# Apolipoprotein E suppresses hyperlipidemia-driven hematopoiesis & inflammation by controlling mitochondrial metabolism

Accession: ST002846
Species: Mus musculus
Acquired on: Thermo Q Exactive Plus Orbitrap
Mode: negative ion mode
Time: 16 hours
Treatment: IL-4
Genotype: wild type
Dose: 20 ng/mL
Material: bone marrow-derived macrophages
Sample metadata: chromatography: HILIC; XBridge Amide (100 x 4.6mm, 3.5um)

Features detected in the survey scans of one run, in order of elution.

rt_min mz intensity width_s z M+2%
11.17 305.164 2.8e5 18 - -
11.17 657.000 2.7e5 49 - -
11.17 826.524 2.2e5 15 - -
11.17 141.044 2.0e5 13 - -
11.17 410.988 1.5e5 18 - -
11.17 64.808 7.6e4 16 - -
11.19 140.240 1.3e6 16 - -
11.19 144.025 3.6e5 16 - -
11.19 302.558 3.0e5 16 - -
11.19 221.476 2.6e5 21 - -
11.19 155.033 2.5e5 75 - -
11.19 302.564 2.0e5 21 - -
11.22 838.553 7.2e5 8 - -
11.22 79.452 4.1e5 11 - -
11.22 768.027 3.8e5 11 - -
11.22 223.112 3.4e5 18 - -
11.22 386.737 3.2e5 114 2 -
11.22 222.932 3.0e5 11 - -
11.22 305.170 3.0e5 18 - -
11.22 739.004 2.6e5 11 - -
11.22 335.034 2.1e5 8 - -
11.22 221.481 2.0e5 15 - -
11.22 383.509 1.8e5 13 - -
11.25 141.800 1.3e6 15 - -
11.25 140.242 1.1e6 8 - -
11.25 222.897 4.5e5 18 - -
11.25 141.362 4.3e5 23 - -
11.25 686.023 3.5e5 10 - -
11.25 718.051 2.1e5 15 - -
11.25 390.591 1.9e5 10 - -
11.25 386.825 1.8e5 8 - -
11.25 88.564 1.7e5 8 - -
11.28 223.006 5.4e5 16 - -
11.28 82.003 5.0e5 18 - -
11.28 140.252 1.5e5 11 - -
11.30 680.539 4.2e5 7 - -
11.30 140.674 3.8e5 65 - -
11.30 565.013 3.0e5 7 - -
11.30 403.084 2.6e5 8 - -
11.33 728.038 1.2e6 8 - -
11.33 319.003 1.2e6 8 - -
11.33 140.956 8.7e5 11 - -
11.33 321.081 8.1e5 11 1 -
11.33 141.035 6.1e5 13 - -
11.33 401.006 5.9e5 8 - -
11.33 810.042 5.7e5 8 - -
11.33 483.009 4.1e5 8 - -
11.33 125.043 2.7e5 8 - -
11.33 222.062 2.2e5 13 - -
11.36 215.016 9.9e5 30 - -
11.36 141.363 3.0e5 13 - -
11.36 91.030 2.8e5 23 - -
11.36 741.033 2.3e5 5 - -
11.36 331.998 2.1e5 7 - -
11.36 580.003 1.5e5 7 - -
11.36 132.071 1.4e5 7 - -
11.36 201.020 1.2e5 15 - -
11.36 125.025 9.6e4 20 - -
11.39 154.062 1.4e6 31 - -
11.39 115.004 8.9e5 10 - -
11.39 413.018 6.5e5 8 - -
11.39 495.021 5.9e5 7 - -
11.39 267.091 5.1e5 23 - -
11.39 197.049 4.7e5 28 - -
11.39 211.971 3.7e5 10 - -
11.39 114.020 2.9e5 11 - -
11.39 367.089 2.9e5 5 - -
11.39 295.086 2.8e5 7 - -
11.39 577.025 2.8e5 10 - -
11.39 401.131 2.8e5 16 - -
11.39 71.014 2.7e5 25 - -
11.39 293.974 2.5e5 8 - -
11.39 415.996 2.2e5 10 - -
11.39 351.112 2.2e5 16 - -
11.39 497.999 1.9e5 7 - -
11.39 310.016 1.8e5 8 - -
11.39 283.086 1.8e5 15 - -
11.39 395.150 1.8e5 15 - -
11.39 324.113 1.7e5 15 - -
11.39 217.083 1.7e5 7 - -
11.39 288.034 1.7e5 8 - -
11.39 283.029 1.5e5 10 - -
11.39 126.056 1.4e5 16 - -
11.39 186.077 1.4e5 20 - -
11.39 191.986 1.2e5 8 - -
11.39 337.097 1.2e5 12 - -
11.39 366.123 1.1e5 13 - -
11.39 244.065 9.6e4 8 - -
11.39 339.112 8.2e4 13 - -
11.39 123.012 8.2e4 23 - -
11.39 60.020 8.1e4 10 - -
11.41 251.989 5.4e5 11 - -
11.41 217.030 4.8e5 12 - -
11.41 189.989 3.7e5 13 - -
11.41 120.017 3.4e5 28 - -
11.41 333.993 3.3e5 12 - -
11.41 332.097 3.0e5 13 - -
11.41 200.054 2.9e5 20 - -
11.41 131.989 2.2e5 8 - -
11.41 197.093 2.1e5 30 - -
11.41 422.150 1.9e5 20 - -
11.41 281.052 1.8e5 20 - -
11.41 227.065 1.7e5 25 - -
11.41 181.072 1.5e5 35 - -
11.41 225.062 1.3e5 7 - -
11.41 341.109 1.2e5 8 - -
11.41 303.034 1.2e5 15 - -
11.41 335.129 9.5e4 8 - -
11.41 213.968 9.1e4 7 - -
11.44 177.041 1.5e5 18 - -
11.47 264.047 1.3e5 10 - -
11.47 241.120 1.1e5 16 - -
11.47 222.099 9.5e4 163 - -
11.47 458.106 9.0e4 8 - -
11.47 110.985 7.2e4 28 - -
11.47 346.113 7.1e4 10 - -
11.47 267.079 5.7e4 20 - -
11.50 141.013 1.3e6 22 - -
11.50 140.841 1.2e6 12 - -
11.50 160.062 7.9e5 12 - -
11.50 376.102 5.2e5 12 - -
11.50 250.093 4.1e5 15 - -
11.50 217.012 3.2e5 28 - -
11.50 390.103 3.1e5 10 1 -
11.50 180.038 2.8e5 26 - -
11.50 323.045 2.5e5 16 - -
11.50 181.035 2.4e5 23 - -
11.50 412.085 2.3e5 13 - -
11.50 182.044 1.9e5 10 - -
11.50 144.067 1.9e5 20 - -
11.50 330.081 1.7e5 10 - -
11.50 248.033 1.4e5 16 - -
11.50 117.056 1.3e5 87 - -
11.50 272.054 1.1e5 12 - -
11.50 76.970 9.8e4 15 - -
11.50 119.031 8.7e4 27 - -
11.50 446.191 7.4e4 13 - -
11.50 403.066 7.4e4 15 - -
11.50 268.094 7.0e4 10 - -
11.52 494.088 1.2e5 10 - -
11.52 137.028 1.2e5 15 - -
11.52 181.042 7.9e4 18 - -
11.52 117.001 7.4e4 30 - -
11.55 140.972 7.6e5 20 - -
11.55 168.067 3.8e5 30 - -
11.55 266.079 3.5e5 25 - -
11.55 163.025 2.4e5 20 - -
11.55 158.910 1.5e5 84 - -
11.55 264.109 1.3e5 12 - -
11.55 381.010 1.1e5 18 - -
11.55 222.035 1.0e5 13 - -
11.55 296.087 9.7e4 8 - -
11.55 257.008 8.9e4 18 - -
11.55 160.908 7.6e4 32 - -
11.55 155.066 6.6e4 28 - -
11.55 268.131 6.3e4 18 - -
11.58 143.992 2.3e5 20 - -
11.58 254.961 1.8e5 31 - -
11.58 274.105 1.7e5 12 - -
11.58 121.022 6.9e4 25 - -
11.58 341.147 6.3e4 7 - -
11.58 206.011 6.1e4 10 - -
11.58 213.017 6.0e4 8 - -
11.58 240.992 5.8e4 23 - -
11.61 254.991 2.5e5 10 - -
11.61 158.995 8.0e4 64 - -
11.61 239.104 7.0e4 15 - -
11.63 299.007 2.1e5 52 - -
11.63 276.973 8.9e4 10 - -
11.63 239.115 8.2e4 25 - -
11.63 403.134 8.2e4 12 - -
11.63 433.082 8.1e4 12 - -
11.63 463.012 5.8e4 13 - -
11.63 183.033 5.7e4 23 - -
11.63 515.085 5.7e4 8 - -
11.66 65.015 1.1e6 41 - -
11.66 269.076 5.6e5 10 1 -
11.66 141.194 2.8e5 13 - -
11.66 111.020 2.7e5 63 - -
11.66 351.079 2.1e5 12 - -
11.66 118.999 1.0e5 17 - -
11.66 510.063 6.4e4 10 - -
11.66 118.900 6.2e4 52 - -
11.69 346.057 5.7e5 15 1 -
11.69 141.062 5.3e5 10 - -
11.69 141.036 2.5e5 33 - -
11.69 428.060 1.3e5 13 - -
11.69 280.021 1.2e5 12 - -
11.69 137.028 6.1e4 13 - -
11.72 258.039 3.9e5 12 - -
11.72 104.035 1.5e5 43 - -
11.72 127.051 1.3e5 55 - -
11.72 152.003 1.2e5 27 - -
11.72 82.003 1.2e5 27 - -
11.74 124.008 6.8e5 50 - -
11.74 145.062 4.5e5 58 - -
11.74 239.065 3.3e5 10 - -
11.74 119.031 6.7e4 13 - -
11.77 217.083 8.6e5 12 1 7
11.77 304.115 4.3e5 10 - -
11.77 277.096 2.0e5 35 - -
11.77 326.098 1.6e5 8 - -
11.77 141.039 1.5e5 18 - -
11.77 125.900 1.1e5 32 - -
11.77 321.068 7.9e4 8 - -
11.80 149.009 4.7e5 12 - -
11.80 140.844 3.1e5 15 - -
11.80 140.987 6.5e4 18 - -
11.83 141.064 3.9e5 12 - -
11.83 389.119 3.7e5 15 1 -
11.83 252.994 2.6e5 17 - -
11.83 135.030 1.3e5 51 - -
11.83 236.078 1.1e5 17 - -
11.83 195.051 9.5e4 37 - -
11.83 60.993 8.4e4 17 - -
11.86 170.991 1.1e6 17 1 -
11.86 118.051 6.9e5 55 - -
11.86 99.006 4.3e5 23 - -
11.86 219.563 3.4e5 10 2 -
11.86 274.976 2.5e5 18 - -
11.86 356.980 1.4e5 20 - -
11.86 440.133 1.3e5 10 - -
11.86 132.955 1.2e5 20 - -
11.86 531.127 1.1e5 8 - -
11.86 138.988 9.9e4 64 - -
11.86 122.023 9.4e4 23 - -
11.86 170.047 7.8e4 27 - -
11.86 119.170 6.8e4 33 - -
11.86 279.093 6.7e4 34 - -
11.86 192.973 6.6e4 18 - -
11.88 253.010 3.9e5 13 - -
11.88 175.036 2.6e5 8 - -
11.88 141.194 2.2e5 7 - -
11.88 225.049 1.8e5 12 - -
11.88 558.066 1.7e5 8 - -
11.88 185.057 1.1e5 12 - -
11.88 343.092 7.0e4 10 - -
11.88 200.965 7.0e4 12 - -
11.88 471.122 5.8e4 12 - -
11.91 203.068 5.6e5 12 - -
11.91 126.905 3.3e5 35 - -
11.91 374.077 2.7e5 12 - -
11.91 114.936 1.5e5 32 - -
11.91 396.059 1.2e5 10 - -
11.91 335.013 1.1e5 12 - -
11.91 365.074 7.7e4 10 - -
11.91 89.022 7.1e4 34 - -
11.91 356.995 6.5e4 10 - -
11.91 290.950 5.8e4 20 - -
11.94 294.083 2.7e5 13 - -
11.94 361.055 1.6e5 25 - -
11.94 294.029 8.0e4 23 - -
11.94 371.007 6.7e4 17 - -
11.94 146.947 6.2e4 22 - -
11.97 170.979 9.6e4 25 - -
12.00 61.988 9.0e5 45 - -
12.00 171.041 3.6e5 12 - -
12.00 189.052 1.9e5 13 - -
12.00 168.991 1.7e5 12 - -
12.00 128.010 9.0e4 39 - -
12.00 397.032 8.7e4 25 - -
12.00 121.944 7.0e4 23 - -
12.00 155.007 6.3e4 44 - -
12.00 165.041 6.2e4 37 - -
12.00 399.029 6.1e4 22 - -
12.00 204.043 6.1e4 20 - -
12.00 275.018 5.6e4 18 - -
12.02 293.029 9.8e5 24 - -
12.02 83.025 6.6e5 40 - -
12.02 429.059 3.4e5 12 - -
12.02 92.928 2.1e5 34 - -
12.02 119.947 1.4e5 30 - -
12.02 94.925 1.4e5 34 - -
12.02 211.034 1.3e5 10 - -
12.02 316.116 1.3e5 15 - -
12.02 363.052 6.9e4 23 - -
12.02 451.041 6.4e4 8 - -
12.02 310.995 6.4e4 25 - -
12.05 295.026 4.2e5 22 - -
12.05 114.936 1.4e5 12 - -
12.05 327.068 6.4e4 37 - -
12.05 127.898 5.8e4 25 - -
12.08 192.968 1.3e5 42 - -
12.08 98.972 8.7e4 47 - -
12.08 134.976 8.6e4 15 - -
12.08 243.046 6.9e4 46 - -
12.08 140.674 6.4e4 47 - -
12.08 203.974 5.7e4 10 - -
12.11 141.081 2.9e5 37 - -
12.11 319.008 1.3e5 44 - -
12.11 227.060 9.9e4 25 - -
12.14 277.007 7.0e5 44 1 66
12.14 418.093 6.8e5 10 1 -
12.14 140.955 3.1e5 10 - -
12.14 275.036 2.4e5 41 - -
12.14 440.075 2.2e5 8 - -
12.14 371.106 1.7e5 27 - -
12.14 398.105 1.3e5 25 - -
12.14 122.025 1.3e5 42 - -
12.14 310.903 1.1e5 34 - -
12.14 233.924 9.0e4 29 - -
12.14 826.113 9.0e4 12 - -
12.14 300.068 8.4e4 41 - -
12.14 119.032 7.9e4 39 - -
12.14 273.057 7.4e4 29 - -
12.14 259.041 7.3e4 47 - -
12.16 156.998 1.3e6 31 - -
12.16 241.031 6.7e5 70 - -
12.16 744.109 5.2e5 10 1 -
12.16 540.054 4.5e5 10 1 -
12.16 405.033 3.0e5 14 - -
12.16 154.948 2.3e5 31 - -
12.16 198.991 2.1e5 15 - -
12.16 256.961 2.1e5 14 - -
12.16 257.016 2.0e5 15 - -
12.16 133.053 1.8e5 52 - -
12.16 662.607 1.8e5 10 - -
12.16 189.041 1.5e5 7 - -
12.16 292.946 1.2e5 17 - -
12.16 73.570 1.2e5 7 - -
12.16 698.084 1.1e5 10 - -
12.16 758.096 1.1e5 8 - -
12.16 427.015 9.8e4 15 - -
12.16 274.105 8.9e4 10 - -
12.16 760.088 7.9e4 10 - -
12.16 73.569 6.3e4 7 - -
12.16 201.041 5.8e4 8 - -
12.19 196.995 1.1e6 20 - -
12.19 130.958 8.4e5 29 - -
12.19 232.979 8.1e5 24 - -
12.19 174.954 5.8e5 15 - -
12.19 232.925 5.8e5 31 - -
12.19 96.976 5.2e5 19 - -
12.19 173.958 2.8e5 17 - -
12.19 306.050 1.8e5 10 - -
12.19 134.950 1.7e5 26 - -
12.19 345.011 1.5e5 15 - -
12.19 234.976 1.2e5 17 - -
12.19 401.007 1.0e5 7 - -
12.19 389.517 9.3e4 10 - -
12.19 280.104 8.9e4 12 - -
12.19 176.950 8.9e4 17 - -
12.19 233.979 6.7e4 29 - -
12.19 121.041 6.4e4 10 - -
12.19 175.954 5.9e4 14 - -
12.22 132.953 3.7e5 26 - -
12.22 371.552 2.4e5 10 2 -
12.22 140.953 2.4e5 7 - -
12.22 645.083 2.0e5 8 2 -
12.22 644.034 9.2e4 12 - -
12.25 628.060 8.0e5 12 1 -
12.25 710.064 1.4e5 12 - -
12.25 234.921 7.9e4 22 - -
12.25 67.344 7.3e4 8 - -
12.25 229.083 5.9e4 15 - -
12.28 140.972 2.6e5 20 - -
12.28 260.089 6.7e4 20 - -
12.28 89.112 6.4e4 24 - -
12.28 155.203 5.8e4 24 - -
12.28 112.937 5.7e4 10 - -
12.30 344.007 1.2e5 10 - -
12.30 269.089 7.2e4 15 - -
12.33 140.999 1.5e5 15 - -
12.33 347.041 1.3e5 14 - -
12.33 125.900 1.2e5 24 - -
12.36 481.108 3.0e5 10 1 -
12.36 141.036 1.3e5 29 - -
12.36 174.004 1.2e5 44 - -
12.36 503.090 8.1e4 10 - -
12.36 176.998 5.9e4 37 - -
12.39 65.015 1.2e6 12 - -
12.39 178.973 4.8e5 17 - -
12.39 293.029 4.8e5 14 - -
12.39 295.026 2.0e5 10 - -
12.39 190.971 1.8e5 46 - -
12.39 406.094 1.1e5 19 - -
12.39 260.976 1.0e5 14 - -
12.39 119.947 9.8e4 10 - -
12.39 281.002 8.2e4 46 - -
12.39 125.000 7.2e4 14 - -
12.39 361.055 7.0e4 12 - -
12.42 116.929 6.1e5 25 - -
12.42 252.979 5.6e5 39 - -
12.42 141.062 2.2e5 24 - -
12.42 236.953 2.2e5 12 - -
12.42 114.936 1.5e5 27 - -
12.42 330.956 9.1e4 17 - -
12.42 271.041 8.7e4 39 - -
12.45 250.982 1.3e6 41 - -
12.45 212.928 1.5e5 24 - -
12.45 251.981 1.2e5 39 - -
12.45 547.122 8.8e4 10 - -
12.45 61.020 6.1e4 45 - -
12.48 210.932 1.1e6 26 - -
12.48 286.912 5.9e5 22 - -
12.48 334.126 5.3e5 12 1 -
12.48 209.935 2.7e5 24 - -
12.48 288.909 2.4e5 22 - -
12.48 211.931 1.2e5 24 - -
12.48 219.062 1.1e5 10 - -
